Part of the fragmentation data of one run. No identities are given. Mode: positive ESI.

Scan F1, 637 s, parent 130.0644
<peaks>
56.036 / 2
74.085 / 9
84.096 / 100
85.087 / 8
86.122 / 12
86.981 / 26
88.124 / 13
98.123 / 13
99.012 / 4
101.132 / 3
103.140 / 4
112.129 / 9
113.141 / 10
</peaks>

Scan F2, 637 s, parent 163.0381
<peaks>
107.075 / 17
117.087 / 7
119.130 / 4
121.079 / 31
131.055 / 17
132.108 / 2
133.071 / 100
133.998 / 6
135.083 / 93
136.060 / 2
145.085 / 15
148.886 / 11
</peaks>

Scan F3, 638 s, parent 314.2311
<peaks>
135.171 / 16
144.121 / 3
153.162 / 22
171.187 / 3
255.215 / 100
</peaks>

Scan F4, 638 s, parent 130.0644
<peaks>
74.072 / 8
84.080 / 100
85.058 / 7
86.030 / 14
87.013 / 29
99.097 / 4
100.987 / 3
102.117 / 43
103.078 / 6
112.118 / 18
</peaks>

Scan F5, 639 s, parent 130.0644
<peaks>
70.053 / 4
74.073 / 8
84.093 / 100
85.066 / 8
86.090 / 18
86.969 / 25
88.104 / 18
99.137 / 9
100.095 / 2
101.124 / 4
112.082 / 13
113.111 / 16
</peaks>

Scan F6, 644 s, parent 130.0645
<peaks>
84.094 / 100
87.095 / 32
88.096 / 14
97.123 / 3
98.099 / 14
99.130 / 7
101.098 / 4
102.134 / 36
103.124 / 5
112.145 / 13
113.109 / 16
</peaks>

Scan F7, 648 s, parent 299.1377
<peaks>
198.122 / 5
211.135 / 6
212.125 / 5
225.152 / 4
226.156 / 9
238.172 / 6
239.165 / 14
240.149 / 16
253.209 / 5
254.189 / 16
255.193 / 10
256.189 / 6
257.172 / 12
271.204 / 100
272.171 / 5
281.211 / 8
282.205 / 16
284.176 / 27
</peaks>

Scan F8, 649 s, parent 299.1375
<peaks>
198.142 / 6
211.184 / 5
212.161 / 6
225.178 / 5
226.193 / 9
238.231 / 7
239.188 / 15
240.221 / 18
253.258 / 5
254.215 / 16
255.251 / 12
256.244 / 6
257.240 / 14
271.264 / 100
272.255 / 5
281.252 / 8
282.241 / 17
284.234 / 26
</peaks>

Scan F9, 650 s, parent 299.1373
<peaks>
198.130 / 6
211.137 / 6
212.184 / 7
225.183 / 6
226.178 / 11
238.201 / 7
239.160 / 16
240.200 / 18
253.224 / 5
254.195 / 15
255.231 / 15
256.251 / 7
257.227 / 14
271.215 / 100
272.219 / 8
281.223 / 10
282.207 / 14
284.182 / 27
</peaks>

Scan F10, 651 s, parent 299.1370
<peaks>
198.099 / 5
212.130 / 7
225.149 / 6
226.137 / 13
227.150 / 5
238.164 / 6
239.151 / 18
240.149 / 23
253.176 / 5
254.158 / 15
255.202 / 14
256.208 / 7
257.205 / 17
271.198 / 100
272.202 / 10
281.227 / 10
282.179 / 14
284.172 / 25
</peaks>

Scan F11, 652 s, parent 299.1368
<peaks>
198.102 / 6
212.151 / 6
225.136 / 5
226.159 / 13
227.249 / 5
238.180 / 6
239.177 / 16
240.172 / 20
253.170 / 5
254.168 / 14
255.212 / 17
256.206 / 7
257.194 / 15
271.232 / 100
272.214 / 12
281.238 / 9
282.178 / 15
284.182 / 26
</peaks>

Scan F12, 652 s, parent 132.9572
<peaks>
87.094 / 9
88.046 / 8
88.944 / 94
90.049 / 3
91.085 / 11
93.115 / 3
100.994 / 73
105.065 / 100
106.112 / 3
115.101 / 5
</peaks>

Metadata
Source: Homo sapiens
Acquired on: LTQ Orbitrap Velos (Thermo Scientific)
Sample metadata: material: maternal plasma
Project: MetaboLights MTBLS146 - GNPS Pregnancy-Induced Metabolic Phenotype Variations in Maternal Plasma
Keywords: Homo sapiens
